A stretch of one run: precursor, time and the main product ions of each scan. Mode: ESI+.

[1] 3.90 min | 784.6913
strong (>30%): 279.1360 280.1409
medium (5-30%): 193.0984 782.4025 278.1126 608.2986 675.7991 784.6938 283.1803 441.1783 538.7588 747.6827 157.1344 478.1878 774.3642 101.0719 673.8397 740.2025 228.1327 671.0374 746.3935 120.0825

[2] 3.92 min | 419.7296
strong (>30%): 159.0924 170.0605 171.0663 272.1808 255.1501 273.1779 200.1480 117.0547
medium (5-30%): 340.7868 160.0953 293.8930 300.1705 353.1758 260.9159 346.2126 215.1389 270.1976 282.8522 411.7240 359.1628 334.8792 362.3652

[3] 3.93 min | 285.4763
strong (>30%): 144.0821 170.0602 130.0666 132.0816 159.0953 256.1016 244.9180 224.9127 260.9320 233.1135 211.9717 255.1137 260.1129 175.0751 257.1108 141.1034 244.1062 255.1488 193.0855 203.1724 213.0800 232.1086

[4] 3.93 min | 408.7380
strong (>30%): 272.1729 315.1704 335.0977 249.1193 333.0840 334.0939 269.1690 370.8861 300.1663 372.8001 178.0899 310.1439 201.1304 388.8997 361.1230 376.1391 321.0757 347.8662 177.0927 385.6903 397.7550 255.1500

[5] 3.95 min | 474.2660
strong (>30%): 450.1345 292.1967 136.0782 278.1557 118.0927 364.8692 415.1938 415.8696 249.1695 373.8884 132.1026 270.1223 469.8080 214.1272 234.1021 456.8028 365.1825 401.6563 420.7133 138.0647 415.1150 404.8395

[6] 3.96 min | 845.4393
strong (>30%): 845.4464 415.2607 843.3942 386.2025 563.3231 609.3348 717.0388 234.1143 786.8806 244.1218 328.2259 531.2599 724.7227 824.3352 386.1438 748.6680 717.1241 734.3932 562.3112 569.2842 638.8103 645.7808

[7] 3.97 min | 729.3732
strong (>30%): 263.1405 556.8125 229.1529 467.1976 189.1292 469.2345 585.3042 613.3452 215.1418 643.4211 624.4454 568.4536 450.3264 570.2990 605.2543 677.3729 412.6938 442.2792 466.7073 726.8566 247.1067 187.1077

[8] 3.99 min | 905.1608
strong (>30%): 234.1113 635.7707 430.2266 351.2038 665.8610 770.3708 752.6484 692.3726 244.1342 813.2532 614.8387 750.9296 859.1335 665.3741
medium (5-30%): 710.6846 832.3945 851.4797 855.4565 517.2711 774.1261 206.1190 862.2981

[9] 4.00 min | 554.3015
strong (>30%): 120.0819 276.1361 165.1025 279.1733
medium (5-30%): 242.0817 197.1283 259.1127 166.0876 248.1428 345.2098 242.1509 277.1414 214.1505 130.0648 159.0913 224.1344 213.1091 132.0950 389.2209 166.1063 207.1203 121.0847

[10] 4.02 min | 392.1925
strong (>30%): 311.2173 313.1478 149.0218 311.7477 334.9375 325.1432 293.9032 321.8821 261.1732 354.4074 121.0852 276.8958 327.4079 377.1743 304.1309 329.0991 115.0757 313.2112 282.0929 157.0695 345.1765 268.9428

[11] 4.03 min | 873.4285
strong (>30%): 643.2641 572.2249 473.1850 501.1937 644.2625
medium (5-30%): 389.1060 183.1558 866.3997 219.1420 477.2091 523.2809 599.3005 253.1689 476.7397 736.4172 870.6285 871.1335 216.0887 459.2391 646.2361 352.1219 373.2267

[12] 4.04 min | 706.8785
strong (>30%): 706.8712 507.3336 624.6345 416.2634 481.1998 580.2582 484.3001 594.7976 428.2173 469.3466 135.0044 188.1452 328.2151 357.1827 534.8302 543.1840 603.8156 227.1328 633.2441 653.3079 155.0879 615.3726

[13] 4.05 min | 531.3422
strong (>30%): 215.1402 187.1464 129.1054 442.4885 377.2438 465.7189 286.1588 427.6898 290.1655 255.1551 314.6958 452.8591 479.7907 128.0796 317.8529 405.0037 427.2109 467.0943 242.1977 332.8828 382.8268 183.1154

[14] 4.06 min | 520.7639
strong (>30%): 520.7631 404.4912 476.2358 485.2581 395.4879 424.4753
medium (5-30%): 496.7963 492.8429 424.2025 507.5123 424.9694 357.8665 464.2513 429.1947 506.2574 354.1826 500.8144 406.2101 482.0734 518.6747 397.9495 423.8337

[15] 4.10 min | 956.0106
strong (>30%): 116.0707 729.3987 733.3635 440.2516 458.2339 751.3915 543.2907 642.0538 441.3129 459.2513 867.3431 326.6809 584.3180 431.2574 832.7218 585.2844 753.4076 899.7599 117.0719 573.3562 611.8205 742.3483

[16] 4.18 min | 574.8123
strong (>30%): 574.8109
medium (5-30%): 146.1277 201.1250 286.1419 503.8253 543.6711 231.1789 508.6659 342.7884 550.3179 387.8704 525.2744 503.5126 493.2230 120.0799 422.9246 526.2900 342.2543 408.2463 119.0462 455.2643 341.2867

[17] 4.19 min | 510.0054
strong (>30%): 507.7307 370.8804 455.1582 295.1328 410.7554 429.1975 376.1833 417.8413 145.0662 365.3522 393.8675 460.3102 330.8597 370.2032 486.8349 507.2310 302.1315 507.2508 508.2259 284.1356 373.2344 390.8825

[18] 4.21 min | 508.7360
strong (>30%): 352.8841 506.2294 456.2160 427.7103 505.7199 418.6991 508.7428 484.7162 506.7309 390.8860 318.1049 132.0996 418.2554 506.1732 397.8185 482.7159 507.2353 312.6725 261.1313 446.8411 491.7037 419.5059

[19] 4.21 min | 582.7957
strong (>30%): 582.7986 136.0749 570.8190 559.7797 167.0686 491.7125 496.7564 143.1216 435.1948 519.6906 269.1191 442.8486 462.8115 467.8215 244.0969 385.2370 425.1480 428.3197 509.2495 575.8038 508.7960 559.2808

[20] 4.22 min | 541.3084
strong (>30%): 507.5046 129.1044 507.9955 229.1176 480.9848 498.5002 183.1123 424.4913 516.5240
medium (5-30%): 433.4755 451.9938 538.8466 423.4814 448.8916 528.4936 98.0988 99.0909 381.6867 120.0690 388.4586 471.3752 480.4878

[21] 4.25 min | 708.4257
strong (>30%): 219.1358 229.1232 129.1040 404.2533 574.0236 204.0840 342.2043 649.2600 704.8076 509.0205 429.7734 611.7493 644.3251 296.1560 503.2626 429.2769 530.8701 612.7539 364.1815 605.7587 512.2811 549.3099

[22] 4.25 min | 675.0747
strong (>30%): 186.1197 644.4196 229.1203 201.1235 643.4227 542.1316 342.2078 129.1026 303.2049 174.0916 435.8114 537.3923 102.0567 367.1957 511.2861 531.8748 133.0483 156.0958 229.1529 426.7313 568.9234 620.3743

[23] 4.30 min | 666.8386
strong (>30%): 173.1308 201.1259 591.3514
medium (5-30%): 217.1217 409.2623 428.2926 174.1369 592.3711 522.2798 458.2566 249.1601 288.1588 645.3510 263.0987 552.2712 589.3543 373.2075 540.3120 202.1354 141.1026 457.7306 353.2282

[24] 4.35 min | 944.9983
strong (>30%): 944.9902 840.2564 372.2431 751.4041 785.1511 262.0938 407.1935 500.2490 555.2873 775.7715 382.1690 282.1798 529.2985 371.6712 656.7767 753.3967 929.2918 440.2892 568.3160 796.9730 763.6080 823.1642

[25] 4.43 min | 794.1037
strong (>30%): 407.7314 574.2000 103.0597 606.4201 692.8806 652.7180 602.8380 173.1292 215.1477 537.2723 686.1444 489.2661 545.8218 636.2626 669.2188
medium (5-30%): 228.1447 579.2806 703.8621 750.8369 282.1832 702.3951 358.1677

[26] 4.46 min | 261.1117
strong (>30%): 218.9375 236.9508 254.9584 200.9283 128.9415 133.9750 175.9451 193.9452 205.9191 238.9460 115.9677 195.8915 198.9319 97.9550 172.9695 188.9787 237.9515 256.8875
medium (5-30%): 124.9769 128.9867 97.9905 164.9250

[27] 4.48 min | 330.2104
strong (>30%): 144.9945
medium (5-30%): 264.8915 248.9434 312.9119 146.9958 289.9249 158.9295 201.9459 259.9075 272.8901 117.9997 241.0592 254.9263 288.8855 223.8901 225.0739 254.8913 224.8978 260.9223 228.8878 234.8975 229.8856

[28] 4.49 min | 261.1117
strong (>30%): 200.9294 236.9495 218.9388 242.0336 235.9404 254.9576 224.0242
medium (5-30%): 232.9312 171.9319 194.0602 177.9227 220.9310 163.9144 203.9134 216.9467 101.9502 212.9239 189.9320 217.9332 230.9252 133.9791 210.9328

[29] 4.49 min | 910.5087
strong (>30%): 486.2370 682.3617 425.2811 583.2899 229.1581 683.3657 170.1356 487.2454 426.2846 169.1376
medium (5-30%): 584.2967 458.2502 330.2156 488.2448 572.5511 654.3654 172.0807 375.1902 655.3519 268.1666 295.1465 366.1362

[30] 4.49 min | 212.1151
strong (>30%): 206.0171 133.9797 115.9686 142.9846 186.9659 134.9849 140.9596 124.9764 134.9434
medium (5-30%): 97.9589 158.9734 191.9389 106.9638 113.0204 160.9165 122.9494 170.9599 187.9678 101.9542 125.9872 152.9563 183.1477

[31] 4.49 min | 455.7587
strong (>30%): 229.1567 373.1537 169.1335 386.3707 132.1110 383.1812 231.1113 120.0842 368.6921 398.2195 260.1225
medium (5-30%): 389.8944 406.8642 183.1154 312.1836 321.8893 348.8468 259.1129 301.0566 345.1532 431.4516 402.2049

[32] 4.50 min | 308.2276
strong (>30%): 168.0698 308.2273 123.0113
medium (5-30%): 186.2196 169.0722 166.0524 136.0633 177.8988 206.8912 160.9948 162.9832 221.9231 262.9387 230.9308 238.9134 241.0778 118.9463 258.8849 125.0103 187.2263 213.9321 222.8877

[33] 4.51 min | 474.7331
strong (>30%): 418.1930 474.7312 418.6912
medium (5-30%): 409.1796 419.1959 420.1909 347.1616 346.6614 175.0882 355.6786 365.8849 319.1208 411.6836 418.3109 370.1725 331.1530 347.8996 369.6595 314.3852 375.8613 417.8281 289.1324

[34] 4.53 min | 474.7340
strong (>30%): 474.7307 346.6685 418.1973 419.2043
medium (5-30%): 406.3506 334.8901 312.8485 396.8585 367.1499 400.7295 415.1678 435.1552 347.1687 377.1781 467.2191 348.1669 415.8412 418.6861 375.8690 383.8672 418.8906 319.9035

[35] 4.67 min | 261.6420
strong (>30%): 236.9491 218.9382 200.9271 254.9582 237.9472 256.9621 259.9620
medium (5-30%): 220.9310 97.9983 213.9583 253.9295 145.0063 164.9633 231.9299 186.9024 124.9747 203.9134 227.1058 142.9859 152.9637 204.9195 123.0774

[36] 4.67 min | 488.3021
strong (>30%): 488.3038
medium (5-30%): 413.2730 276.8946 431.2780 296.9085 471.2950 144.0755 372.8039 482.7771 387.8626 449.0392 294.9059 370.8761 348.1484 464.8260
weak (<5%): 254.2086 414.8718 332.8669 479.7559 312.9244 418.3449 334.8610

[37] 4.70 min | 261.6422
strong (>30%): 218.9356 236.9482 200.9324 254.9564 134.9420 259.9652 198.9535 151.9881
medium (5-30%): 241.9500 173.8921 152.9908 142.9883 174.9829 182.9150 214.9159 170.9599 162.9400 237.9546 192.9583 200.9713 238.9134 161.0023

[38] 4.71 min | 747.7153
strong (>30%): 246.0927 703.3738 522.8121 622.6762 136.0725 747.7108 522.2925 326.2494 342.6668 104.0528 685.8734 131.0814 173.1344 314.6781 666.6727 480.2050 626.7302 512.8218 565.7852 116.0706 201.0701 261.1410

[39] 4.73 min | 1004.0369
strong (>30%): 943.9919 777.7184 292.0943 1001.4539 487.1994 907.6093 908.1429 136.0772 428.2250 945.0899 286.1520 512.1955 912.3099 539.2393 910.6696 449.0139 214.0660 855.6719 262.1164 110.0694 486.1677 763.3660

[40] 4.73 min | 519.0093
strong (>30%): 395.4823 424.4690 400.8769 507.4914 274.1639 460.4981 380.8357 382.8657 498.9891 442.4927 498.5045 452.4956 295.2115 480.4797 434.8024 317.0940 380.8861 441.9988 436.7925 302.2353 383.9725 451.1292

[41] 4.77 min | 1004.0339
strong (>30%): 943.9975 945.0195 894.8535 807.1578 331.1638 294.1285 326.1559 790.6592
medium (5-30%): 875.3268 589.2529 864.6490 931.8052 446.2097 271.1832 533.0321 514.2153 944.1174 858.4511 217.1314 358.1489 944.9760 289.1663

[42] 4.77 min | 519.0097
strong (>30%): 451.4971 412.1683 409.8564 488.4786 444.0431 395.4849 507.5174 411.8290 468.2047 454.1312 360.3820 408.4474 435.3296 436.8840 472.8065 369.8701 508.5088 429.8946 480.4928 216.1384 498.9957 413.9602

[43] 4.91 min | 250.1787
strong (>30%): 200.9445 234.9465 229.9278 212.9174 231.9269 134.9479 172.9695 196.9458 141.0293 230.9301 176.8968 198.9479 214.9230 198.9704 209.9569 174.9276 129.0748 198.9198 98.9839 147.9134 97.9964
medium (5-30%): 117.9997

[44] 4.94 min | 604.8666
strong (>30%): 228.1327 229.1563 135.0078 430.8524 562.2593 544.7715 562.2262 117.9975 522.2708 447.1308 490.8523 511.1106 544.4650 202.1213 576.2859 397.3026 489.0506 566.4055 394.2500 536.8941 416.1253 584.1960

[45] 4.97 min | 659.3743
strong (>30%): 229.1559 315.1687 556.7655 143.0811 504.8219 607.3271 531.3229 401.2635 475.4673 497.0447 183.1504 539.7802 571.7656 130.0489 398.2314 486.0141 479.2721 593.8224 612.3401 659.3694 597.2706 217.1373

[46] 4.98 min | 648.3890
strong (>30%): 229.1563 544.7622 239.8002 485.2816
medium (5-30%): 230.1716 305.1730 396.8585 451.3618 582.2446 400.2547 581.8029 599.8317 585.3758 456.2925 599.2371 342.2396 184.0646 550.7849 515.7645 494.8420 516.3160 554.2982

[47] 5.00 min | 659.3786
strong (>30%): 229.1589 230.1542 531.2966 525.8654 458.3397 541.8027 130.0784 423.6780 497.7638 302.1454 342.2433 541.9741 592.7668 550.8316 615.8220 569.7212 315.1599 485.2773 389.3063 303.1494 546.2869 471.2975

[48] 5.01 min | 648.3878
strong (>30%): 229.1551 535.3135 529.7931 616.3406 536.7604 400.2754 584.7686 599.2323 405.8572 370.8927 429.8574 477.3222 518.7971 425.8191 526.2808 574.9251 223.0898 344.7034 514.7841 532.0997 570.4625 221.1529

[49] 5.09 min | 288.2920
strong (>30%): 288.2928 214.2521 164.9275 120.1049 102.0898 179.9005 168.9647 174.8960 265.1086 197.8910 105.0703 109.1006 220.0946 242.1388 238.9411 139.1331 183.0642 212.9348 193.8994
medium (5-30%): 144.9320 168.9207 229.8886

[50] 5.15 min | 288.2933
strong (>30%): 242.2494 239.9406 240.2503 174.8960 118.0905 264.9530 252.9252 212.9174 273.1268 216.9291 198.9170 235.9633 245.9162 202.1326 158.1163 121.0983 238.8857 254.9581 260.9352 106.0928 262.9387 214.9667

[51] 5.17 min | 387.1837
strong (>30%): 105.0717
medium (5-30%): 321.8714 105.0907 343.8836 334.8828 252.9062 281.9024 364.9148 346.9055 329.9191 236.9855 358.8799 288.9227 312.8767 289.9079 305.9070 106.0703 195.1096 232.9464 300.9047 272.9196 370.8812

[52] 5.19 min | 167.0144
strong (>30%): 84.9617 97.9589 106.0293 140.9537 120.0777 98.9613 115.0074 122.0199 124.9769 118.9398 134.9421 97.9924 101.9542 120.0232

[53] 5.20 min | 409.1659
strong (>30%): 334.8572 316.8579 323.2286 332.8682 370.8842 340.2249 358.3824 368.2070 350.8707 219.0890 275.8570 252.9156 170.9287 256.8990 368.8933 300.8771 372.3545 310.9189 294.9140 121.0414 335.2289 378.3618

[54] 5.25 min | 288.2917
strong (>30%): 288.2891 198.9179 106.0888 197.9414 176.8915 238.9059 219.9205 231.9299 206.8998 248.9874 163.9373 165.8925 236.9395 278.8931 168.9259 251.9733 88.0753 220.8541 262.9265 110.0735 191.9478 222.9174

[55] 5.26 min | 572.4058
strong (>30%): 129.1030 305.1856 495.0944 445.1089 163.0975 489.3323 270.9276 385.8975 130.1034 388.0311 254.1484 428.8636 472.8065 389.2552 483.3501 479.7515
medium (5-30%): 207.1318 306.1855 389.8562 259.1412 198.1196 344.8845

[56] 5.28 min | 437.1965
strong (>30%): 437.1985 303.1057 365.8583 293.8248
medium (5-30%): 278.0230 192.9998 300.8633 289.8673 308.1109 366.8906 380.8654 230.0938 328.9221 354.8346 397.4256 410.8643 338.8937 311.8918 319.3769 388.9294 262.1035 262.9225

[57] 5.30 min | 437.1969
strong (>30%): 437.1986 331.6928 179.0367 321.3967 335.8377 292.2678 372.1394 382.8813 290.8983 375.8728 291.9005 343.8430 370.1917
medium (5-30%): 309.9056 313.9513 372.8385 142.0047 299.9285 398.8732 286.8830 328.8788 390.8602

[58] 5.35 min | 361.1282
strong (>30%): 256.0073 196.1080 258.0042 338.9130 300.8999 320.8956 169.0811 266.9100 306.1598 161.1008 256.2626 324.0840 309.8878 205.1060 294.8969 322.8970 156.0634 175.0777 299.9285 218.9211 242.9044 350.1528

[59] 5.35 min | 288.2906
strong (>30%): 106.0852 262.9258 191.9423 203.9220 247.9145 288.2917 229.8946 102.0929 221.9261 232.9373 216.9702 207.0287 230.9066 219.0890 222.9174 286.0847 180.9030 217.9739 259.0803 165.0170 210.8836 261.9295

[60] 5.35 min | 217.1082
strong (>30%): 191.9478 170.9677 211.9572 192.9583 116.9578 148.0223 134.9397 200.9488 147.9497 184.9756 136.9329 131.9578 100.9905 130.9629 142.0213 193.9354
medium (5-30%): 128.0481 199.9991 151.0180 98.0023 181.9860 199.0181

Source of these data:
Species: Homo sapiens
Acquired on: maXis
Extract: ethyl acetate then methanol
Clinical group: cystic fibrosis
Material: sputum
Method: maXis qTOF, positive mode
Title: 4y longitudinal
Repository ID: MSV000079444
